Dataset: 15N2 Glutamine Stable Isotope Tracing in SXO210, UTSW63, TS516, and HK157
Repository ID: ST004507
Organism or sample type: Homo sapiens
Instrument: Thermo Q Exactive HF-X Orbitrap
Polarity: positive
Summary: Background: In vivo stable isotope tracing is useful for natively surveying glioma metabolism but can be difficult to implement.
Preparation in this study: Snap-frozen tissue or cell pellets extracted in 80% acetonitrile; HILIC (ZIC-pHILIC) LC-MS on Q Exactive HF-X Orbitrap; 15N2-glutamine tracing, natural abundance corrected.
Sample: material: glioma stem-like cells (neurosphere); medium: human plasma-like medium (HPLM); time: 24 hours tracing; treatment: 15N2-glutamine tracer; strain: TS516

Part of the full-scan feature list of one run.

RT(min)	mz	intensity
7.36	132.066	1.7e6
7.36	74.096	1.3e6
7.40	74.096	1.2e6
7.42	132.076	2.2e8
7.42	86.060	6.5e5
7.46	132.049	4.2e6
7.48	132.079	6.0e6
7.48	132.073	3.1e6
7.48	132.072	1.4e6
7.48	132.083	1.2e6
7.49	133.080	3.2e7
7.49	258.109	1.3e7
7.49	263.145	9.3e6
7.49	170.032	6.3e6
7.49	133.073	4.4e6
7.49	136.048	3.9e6
7.49	114.066	3.4e6
7.49	192.014	1.6e6
7.49	176.040	1.4e6
7.49	296.065	1.3e6
7.49	307.109	1.0e6
7.49	104.107	7.6e5
7.49	224.841	7.5e5
7.49	345.064	6.4e5
7.49	162.112	5.5e5
7.49	247.057	5.3e5
7.51	132.076	8.3e8
7.51	90.055	1.5e7
7.51	154.058	8.8e6
7.51	280.091	1.9e6
7.51	285.127	1.5e6
7.51	190.129	9.8e5
7.51	329.091	6.3e5
7.53	133.080	3.5e7
7.55	132.077	6.0e8
7.55	191.124	1.1e7
7.55	224.843	6.9e5
7.57	120.065	2.3e7
7.59	156.076	2.1e7
7.59	132.080	3.4e6
